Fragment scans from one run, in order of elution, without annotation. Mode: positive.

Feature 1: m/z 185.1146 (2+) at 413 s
72.0808:100 141.1386:57 114.0913:51 185.1147:31 98.0964:17 142.1226:16 168.1382:16 70.0651:14 112.0994:7 58.0654:7 96.0807:7 126.1276:5 124.1120:4 97.0759:3 140.1069:3 100.1119:3 167.1539:2 116.1069:2

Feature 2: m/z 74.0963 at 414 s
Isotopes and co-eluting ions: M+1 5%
74.0964:100

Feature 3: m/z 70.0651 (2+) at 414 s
70.0652:100 68.0496:6 55.0420:5 53.0389:1

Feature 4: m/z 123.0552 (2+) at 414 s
82.0525:100 123.0552:69 80.0494:6

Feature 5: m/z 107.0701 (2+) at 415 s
66.0339:100 89.0597:21 79.0542:5 80.0494:4 91.0542:4 119.0603:3 56.0498:3

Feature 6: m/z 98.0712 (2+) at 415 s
98.0712:100 81.0447:63 70.0651:45 57.0450:23 56.0498:21 54.0341:18 81.0698:7 69.0573:6 57.0212:4 56.0372:4 79.0542:4 55.0545:4 71.0604:3 68.0496:2 71.0855:1

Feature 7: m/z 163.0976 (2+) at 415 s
54.0342:100 81.0447:65 122.0712:52 163.0978:26 57.0702:11 89.0597:10 140.0820:5 136.0869:4 55.0545:4 123.0791:4 82.0526:3 101.0961:2

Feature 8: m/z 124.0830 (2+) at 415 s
124.0869:100 83.0603:5 83.0560:2 82.0525:1 83.0239:1 81.0698:1

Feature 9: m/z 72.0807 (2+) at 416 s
72.0808:100 55.0545:2

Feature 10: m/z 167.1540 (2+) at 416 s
125.0821:100 167.1542:44 150.1277:25 122.0964:24 124.1121:16 96.0807:16 72.0808:7 125.1073:5 98.0964:5 70.0652:4 81.0699:3 112.1120:3 135.1042:2

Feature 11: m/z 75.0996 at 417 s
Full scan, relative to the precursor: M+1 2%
75.0998:100 58.0290:1

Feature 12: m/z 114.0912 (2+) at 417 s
114.0913:100 72.0808:61 70.0652:19 86.0600:19 58.0654:11 97.0841:10 71.0685:6 96.0807:6 86.0964:6 79.0542:4 69.0699:3 55.0545:3 97.0648:3 74.0474:1 81.0573:1

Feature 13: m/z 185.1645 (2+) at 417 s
72.0808:100 141.1386:57 114.0913:49 185.1648:31 142.1227:18 98.0964:17 168.1382:16 70.0652:13 58.0654:8 112.0995:7 96.0807:6 126.1277:4 97.0760:4 140.1071:4 124.1121:3 116.1069:2 86.0964:2

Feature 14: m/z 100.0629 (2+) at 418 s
58.0654:100 72.0808:45 72.0682:29 58.0528:25 55.0545:22 83.0240:8 59.0606:8 56.0498:6 57.0450:4 71.0730:3 70.0651:3 83.0603:2 83.0854:2 85.0396:2

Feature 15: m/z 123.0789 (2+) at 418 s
82.0525:100 80.0494:13 123.0791:5 96.0443:3

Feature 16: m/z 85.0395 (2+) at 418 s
85.0396:100 85.0760:2

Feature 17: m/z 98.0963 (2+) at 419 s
98.0963:100 81.0447:47 70.0651:30 57.0450:17 56.0497:15 54.0341:12 81.0698:6 56.0372:4 69.0574:4 79.0542:3 55.0545:3 57.0212:3 71.0604:2 68.0494:1 71.0855:1

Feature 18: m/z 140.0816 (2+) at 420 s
58.0290:100 99.0552:40 98.0712:32 140.0819:30 122.0713:14 98.0793:12 112.0950:11 99.0997:9 97.0760:8 98.0964:7 57.0450:6 81.0209:5 96.0807:4 70.0652:4 97.0842:4 123.0997:4 111.0916:4 69.0336:3 97.0649:2 72.0808:2 122.0964:2 71.0685:2

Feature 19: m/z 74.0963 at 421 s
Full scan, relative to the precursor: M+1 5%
74.0964:100

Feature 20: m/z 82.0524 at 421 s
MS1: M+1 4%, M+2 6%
82.0525:100 55.0374:74 67.0291:23 54.0342:19 71.9723:13

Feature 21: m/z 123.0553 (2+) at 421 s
82.0525:100 123.0552:63 80.0494:5

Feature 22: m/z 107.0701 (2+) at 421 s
66.0340:100 89.0597:19 79.0543:4 80.0495:2 91.0542:2

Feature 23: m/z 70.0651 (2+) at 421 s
70.0652:100 68.0496:6 55.0420:5 53.0389:1

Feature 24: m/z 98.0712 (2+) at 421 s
70.0652:100 98.0712:100 81.0447:60 56.0498:48 57.0450:24 81.0698:17 54.0341:16 69.0574:12 55.0545:10 79.0542:8 57.0212:6 68.0495:5 71.0855:3 71.0603:3 83.0729:2

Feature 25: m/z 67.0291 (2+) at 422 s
67.0292:100 67.0543:1

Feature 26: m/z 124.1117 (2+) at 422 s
124.1121:100 83.0603:41 83.0559:30 81.0698:19 82.0525:16 83.0239:15 79.0542:14 96.0807:8

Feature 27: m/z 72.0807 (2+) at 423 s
72.0808:100 55.0545:2

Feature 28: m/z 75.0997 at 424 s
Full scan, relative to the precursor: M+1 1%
75.0998:100 75.0553:2

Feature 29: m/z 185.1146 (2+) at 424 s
72.0808:100 141.1386:58 114.0913:48 185.1149:32 142.1227:16 98.0964:16 70.0652:15 168.1382:15 58.0654:8 112.0995:8 96.0807:6 126.1277:5 124.1121:4 140.1069:4 97.0759:3 125.1074:3 167.1543:3

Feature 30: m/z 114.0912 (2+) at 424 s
114.0914:100 72.0808:60 70.0652:18 86.0600:17 58.0654:12 97.0841:10 96.0807:6 86.0964:6 71.0685:6 55.0546:4 69.0699:4 79.0542:4 97.0648:2 74.0474:2 81.0573:1

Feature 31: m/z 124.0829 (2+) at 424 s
83.0603:100 83.0559:43 82.0525:26 83.0239:22 81.0699:16

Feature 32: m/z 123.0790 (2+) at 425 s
82.0525:100 80.0494:14 123.0790:7 96.0444:4

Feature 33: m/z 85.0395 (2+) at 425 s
85.0396:100 85.0760:2

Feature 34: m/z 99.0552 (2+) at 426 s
99.0553:100 58.0290:40 57.0450:30 72.0444:19 56.0498:15 71.0685:13 82.0481:10 70.0652:9 82.0651:7 57.0531:5 58.0654:5 71.0605:5 81.0699:4 82.0733:4 58.0528:3 54.0341:3 55.0545:2 55.0375:2 80.0575:2 70.0607:2 82.0418:2 81.0447:2

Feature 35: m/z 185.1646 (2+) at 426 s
72.0808:100 141.1386:59 114.0914:58 185.1649:33 142.1226:20 98.0964:19 168.1383:19 70.0652:14 112.0995:8 58.0654:7 126.1278:6 96.0809:5 140.1069:5 124.1121:5 97.0761:4 100.1120:3 125.1074:2 167.1543:2

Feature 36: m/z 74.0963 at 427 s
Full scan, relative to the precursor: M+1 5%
74.0964:100

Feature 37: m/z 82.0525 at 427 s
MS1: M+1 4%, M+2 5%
82.0526:100 55.0375:80 54.0341:32 67.0291:8

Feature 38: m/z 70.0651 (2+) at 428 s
70.0652:100 68.0496:6 55.0420:5 53.0389:1

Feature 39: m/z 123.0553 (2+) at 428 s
82.0525:100 123.0553:32 80.0495:3

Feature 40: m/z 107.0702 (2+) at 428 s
66.0340:100 89.0597:22 79.0542:6 80.0494:6 91.0543:3

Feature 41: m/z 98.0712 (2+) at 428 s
98.0713:100 81.0447:64 70.0652:50 57.0450:24 56.0498:23 54.0342:17 81.0699:8 69.0574:6 57.0212:5 55.0546:5 56.0372:4 79.0542:4 71.0604:3 68.0495:2

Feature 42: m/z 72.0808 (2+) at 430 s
72.0808:100 55.0545:1 55.0419:1

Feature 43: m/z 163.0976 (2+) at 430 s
54.0342:100 81.0447:72 122.0712:58 163.0978:25 89.0597:13 57.0701:12 82.0525:5 55.0545:4 140.0818:4 136.0869:4 123.0791:3 122.0473:3 107.0702:3

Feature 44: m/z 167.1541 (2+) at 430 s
125.0822:100 167.1542:31 150.1277:15 122.0964:15 96.0807:12 124.1121:11 72.0808:5 125.1073:4 70.0652:3 98.0964:3 112.1120:2

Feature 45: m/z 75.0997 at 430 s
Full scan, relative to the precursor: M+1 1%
75.0998:100 75.0553:1

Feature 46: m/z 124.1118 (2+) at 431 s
124.1121:100 83.0603:60 83.0560:30 83.0239:19 81.0699:19 82.0526:17 79.0542:10 96.0806:8

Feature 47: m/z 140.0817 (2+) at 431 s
58.0290:100 99.0553:44 98.0712:38 140.0818:34 122.0713:19 98.0793:7 99.0997:7 57.0450:7 112.0950:6 81.0209:6 98.0964:5 97.0760:5 97.0842:3 70.0652:3 96.0808:3 72.0808:3 123.0998:3 111.0917:2 122.0964:2

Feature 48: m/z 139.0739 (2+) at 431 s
97.0760:100 111.0917:77 98.0964:72 96.0807:28 70.0652:20 122.0964:20 124.0995:12 110.0838:11 84.0808:10 81.0699:9 98.0474:7 94.0651:7 56.0498:3 68.0495:3 55.0545:3 79.0542:3 82.0651:3

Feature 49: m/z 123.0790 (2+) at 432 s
82.0525:100 80.0495:11 123.0790:5 96.0443:2

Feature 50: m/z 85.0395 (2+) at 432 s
85.0396:100 85.0760:2

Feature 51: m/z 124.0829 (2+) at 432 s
83.0603:100 81.0699:51 83.0560:39 83.0239:25 79.0542:25 96.0807:23 82.0525:19 73.8105:14 95.0729:11 94.0652:11

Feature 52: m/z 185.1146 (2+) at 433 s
72.0808:100 141.1386:61 114.0914:51 185.1149:35 98.0964:18 70.0652:16 168.1383:16 142.1226:14 58.0654:8 112.0995:8 96.0807:7 140.1071:5 126.1277:5 124.1120:4 97.0760:3 100.1120:3 86.0964:2 125.1073:2

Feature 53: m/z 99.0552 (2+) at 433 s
99.0553:100 58.0290:35 57.0450:24 72.0444:23 82.0481:13 56.0498:10 71.0685:6 81.0699:5 58.0528:4 58.0654:4 70.0651:4 82.0651:4 57.0576:4 71.0604:3 57.0531:3 55.0374:3 71.0492:2 81.0447:2 55.0545:2 82.0417:2 59.0606:2 82.0732:1

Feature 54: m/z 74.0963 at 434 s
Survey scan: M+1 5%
74.0964:100

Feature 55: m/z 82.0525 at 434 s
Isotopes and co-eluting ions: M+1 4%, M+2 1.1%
82.0525:100 55.0375:62 54.0342:15 55.0311:10 51.9919:6

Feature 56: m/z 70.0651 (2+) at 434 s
70.0652:100 68.0496:6 55.0420:5 53.0389:1

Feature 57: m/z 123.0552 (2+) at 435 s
82.0525:100 123.0553:28 80.0495:2

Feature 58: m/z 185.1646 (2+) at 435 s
72.0808:100 141.1386:61 114.0913:58 185.1648:33 142.1227:17 70.0652:17 98.0964:16 168.1382:14 112.0994:9 58.0654:8 96.0806:5 97.0760:5 140.1070:4 126.1278:4 124.1120:4 125.1072:3 100.1120:2

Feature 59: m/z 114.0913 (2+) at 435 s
114.0914:100 72.0808:58 70.0652:19 86.0600:18 58.0654:11 97.0841:8 71.0685:6 86.0964:6 96.0807:5 55.0545:4 79.0542:3 74.0475:3 69.0699:2 97.0648:2 71.0492:1 68.0496:1

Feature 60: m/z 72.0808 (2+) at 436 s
72.0808:100 55.0545:2 55.0420:1 57.0576:1

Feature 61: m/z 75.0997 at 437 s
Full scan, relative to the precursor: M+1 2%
75.0998:100 75.0554:1

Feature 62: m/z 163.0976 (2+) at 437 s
54.0342:100 81.0447:67 122.0712:58 163.0978:28 89.0597:13 57.0702:13 55.0546:6 140.0818:5 136.0870:4 82.0524:3 123.0791:3 101.0961:2

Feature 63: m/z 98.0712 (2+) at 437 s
98.0713:100 81.0447:62 70.0652:54 56.0498:24 57.0450:23 54.0342:16 81.0699:10 69.0574:7 57.0212:5 55.0546:5 79.0542:5 56.0372:4 71.0604:3 68.0496:2 71.0855:2

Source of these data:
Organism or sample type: Mus musculus
MS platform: Thermo Exactive Plus Orbitrap
Sample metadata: genotype: wild type; time: 9 h; treatment: LPS; method: HILIC, positive mode; material: bone marrow-derived macrophages; chromatography: HILIC; XBridge BEH Amide (150 x 2.1mm, 2.5um)
Data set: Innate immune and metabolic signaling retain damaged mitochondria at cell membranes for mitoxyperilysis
